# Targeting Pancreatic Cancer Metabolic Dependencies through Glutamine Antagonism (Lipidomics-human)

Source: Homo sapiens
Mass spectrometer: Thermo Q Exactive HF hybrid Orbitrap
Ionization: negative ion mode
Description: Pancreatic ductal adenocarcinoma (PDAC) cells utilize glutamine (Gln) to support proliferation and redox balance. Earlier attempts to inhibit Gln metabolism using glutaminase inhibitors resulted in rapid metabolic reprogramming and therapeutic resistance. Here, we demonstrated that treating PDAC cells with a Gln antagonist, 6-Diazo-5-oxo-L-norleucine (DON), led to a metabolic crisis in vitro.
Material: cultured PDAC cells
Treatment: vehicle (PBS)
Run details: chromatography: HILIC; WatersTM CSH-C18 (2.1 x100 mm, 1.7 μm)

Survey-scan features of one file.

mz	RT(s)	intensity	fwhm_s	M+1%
249.884	935	2.0e4	25	-
195.905	936	3.0e4	68	-
121.519	936	2.2e4	28	-
126.904	936	1.9e4	35	-
422.086	937	3.7e4	14	20
152.917	937	2.9e4	64	-
188.904	937	1.9e4	39	-
94.996	940	5.2e4	14	-
121.474	940	2.2e4	19	-
206.951	940	2.2e4	111	-
91.036	940	1.9e4	42	-
90.986	942	8.2e4	29	-
125.899	942	3.2e4	19	-
121.519	944	2.1e4	14	-
132.983	944	1.9e4	60	-
121.474	947	2.1e4	20	-
94.991	949	8.0e4	29	-
241.894	949	2.8e4	50	-
77.768	951	1.9e4	7	-
90.986	953	8.3e4	22	-
188.954	954	3.8e4	24	-
121.517	954	2.0e4	11	-
96.926	957	3.9e4	137	-
125.899	957	3.3e4	19	-
90.954	958	8.2e4	11	-
114.937	961	7.9e4	6	-
107.933	964	5.8e4	183	-
579.025	965	9.4e4	15	19
90.955	965	8.4e4	30	-
125.899	965	3.7e4	33	-
90.986	967	8.5e4	12	-
188.905	971	2.3e4	71	-
121.475	971	1.9e4	30	-
114.936	974	7.4e4	8	-
121.517	974	2.1e4	21	-
121.472	975	2.0e4	14	-
166.053	976	1.0e5	246	6
112.050	976	1.9e4	41	-
90.986	978	8.3e4	14	-
94.996	978	4.8e4	17	-
121.516	980	2.0e4	5	-
121.519	982	2.1e4	8	-
114.937	983	8.5e4	17	-
90.954	983	7.7e4	14	-
137.953	985	2.0e4	39	-
90.955	986	7.7e4	12	-
117.927	991	3.1e4	83	-
121.520	994	2.1e4	6	-
121.476	994	2.1e4	12	-
90.986	996	8.1e4	12	-
90.955	997	7.6e4	11	-
291.868	997	2.4e4	66	-
150.938	997	1.9e4	25	-
121.521	998	1.9e4	7	-
322.861	998	1.9e4	121	-
125.899	1000	2.4e4	11	-
140.965	1000	2.3e4	14	-
121.474	1000	2.2e4	8	-
241.895	1000	1.9e4	17	-
114.937	1001	8.8e4	18	-
77.968	1004	2.3e4	163	-
121.519	1005	2.0e4	8	-
125.898	1007	1.9e4	10	-
90.986	1008	7.7e4	14	-
154.946	1008	3.9e4	66	-
121.521	1009	2.1e4	12	-
121.477	1011	1.9e4	12	-
90.954	1014	8.3e4	14	-
188.905	1014	2.0e4	43	-
94.996	1015	4.8e4	15	-
206.952	1015	1.9e4	58	-
90.986	1018	8.3e4	11	-
117.927	1019	2.4e4	15	-
91.005	1021	2.0e4	60	-
90.986	1022	7.8e4	6	-
121.521	1022	2.2e4	17	-
121.477	1023	2.2e4	10	-
188.905	1023	2.0e4	38	-
94.963	1025	8.9e4	13	-
195.905	1025	3.0e4	139	13
112.984	1025	2.3e4	61	-
358.008	1026	2.7e4	14	-
240.051	1027	7.0e4	13	10
216.051	1027	2.6e4	11	-
94.996	1029	4.7e4	10	-
121.478	1029	2.2e4	13	-
117.927	1030	3.5e4	18	-
114.936	1032	8.6e4	13	-
125.899	1032	2.8e4	29	-
90.985	1033	8.0e4	8	-
121.523	1033	1.9e4	8	-
137.953	1034	1.9e4	17	-
114.935	1036	2.2e4	10	-
121.479	1036	2.1e4	7	-
77.772	1036	1.9e4	11	-
150.937	1037	2.1e4	42	-
78.958	1039	1.1e5	305	-
91.037	1039	1.9e4	10	-
112.984	1041	2.3e4	31	-
77.772	1041	1.9e4	28	-
90.955	1043	8.5e4	22	-
154.947	1043	3.2e4	10	-
114.937	1044	8.9e4	14	-
77.750	1046	1.9e4	8	-
188.905	1047	2.3e4	29	-
121.525	1047	2.0e4	14	-
90.986	1048	8.5e4	10	-
121.523	1051	2.1e4	15	-
211.917	1052	1.9e4	28	-
118.932	1054	3.1e4	188	-
90.986	1055	8.8e4	12	-
94.996	1055	4.8e4	33	-
121.522	1055	2.1e4	6	-
91.036	1055	1.9e4	21	-
96.976	1061	4.7e4	65	-
121.476	1063	2.1e4	7	-
131.081	1065	2.4e4	24	-
90.955	1066	8.4e4	19	-
125.899	1069	2.3e4	17	-
121.521	1069	2.2e4	8	-
121.478	1070	2.1e4	11	-
90.985	1072	6.9e4	14	-
121.477	1072	2.1e4	18	-
150.938	1073	2.0e4	33	-
121.523	1076	2.2e4	7	-
121.480	1077	2.1e4	6	-
112.984	1079	2.4e4	43	-
90.986	1081	8.5e4	10	-
94.996	1081	4.8e4	43	-
125.899	1083	3.5e4	18	-
91.036	1083	2.1e4	32	-
140.965	1086	2.5e4	15	-
188.905	1086	2.1e4	25	-
121.525	1087	2.2e4	7	-
249.883	1088	3.5e4	126	-
90.986	1092	8.7e4	29	-
114.937	1095	8.9e4	7	-
90.955	1095	7.6e4	12	-
238.907	1095	3.9e4	476	-
291.868	1098	2.9e4	107	-
90.954	1099	8.4e4	29	-
121.480	1099	2.3e4	7	-
211.917	1101	2.2e4	86	-
121.523	1101	2.1e4	7	-
214.933	1101	2.1e4	502	-
114.936	1102	9.2e4	7	-
137.952	1106	2.4e4	345	-
121.524	1106	2.2e4	11	-
94.996	1108	4.4e4	8	-
121.526	1112	1.9e4	8	-
114.936	1113	8.9e4	10	-
90.986	1113	8.6e4	8	-
140.964	1115	2.8e4	86	-
114.935	1115	2.7e4	10	-
125.899	1115	2.7e4	37	-
188.905	1116	2.1e4	42	-
229.887	1118	1.9e4	132	-
106.040	1120	2.1e4	8	-
114.936	1123	8.6e4	6	-
132.983	1123	2.0e4	11	-
90.986	1124	8.6e4	29	-
188.954	1126	4.3e4	11	-
150.938	1126	2.0e4	160	-
90.954	1129	7.7e4	12	-
114.936	1130	8.5e4	10	-
121.479	1131	2.0e4	23	-
90.986	1133	6.3e4	12	-
90.955	1134	5.2e4	8	-
121.523	1134	2.0e4	14	-
121.477	1134	2.0e4	15	-
206.952	1137	2.7e4	169	-
252.891	1137	2.0e4	37	-
77.772	1138	1.9e4	14	-
132.983	1140	2.5e4	253	-
121.479	1140	2.1e4	7	-
121.523	1141	2.1e4	10	-
125.899	1142	2.6e4	8	-
94.996	1144	4.7e4	19	-
314.880	1144	2.2e4	224	-
94.963	1145	9.2e4	90	-
90.986	1147	8.4e4	15	-
121.480	1147	2.0e4	18	-
114.937	1148	8.5e4	30	-
125.898	1149	2.9e4	15	-
121.481	1152	2.0e4	10	-
90.955	1153	8.8e4	57	-
94.963	1153	4.3e4	14	-
90.954	1159	8.0e4	7	-
90.985	1159	6.5e4	8	-
90.986	1162	7.8e4	8	-
125.899	1162	2.4e4	5	-
94.996	1163	4.3e4	7	-
195.905	1165	2.8e4	48	15
118.941	1165	2.3e4	26	-
121.480	1165	2.2e4	12	-
117.927	1166	3.0e4	71	-
121.478	1170	2.1e4	11	-
121.523	1170	2.1e4	8	-
90.954	1171	8.6e4	15	-
154.947	1171	3.0e4	50	-
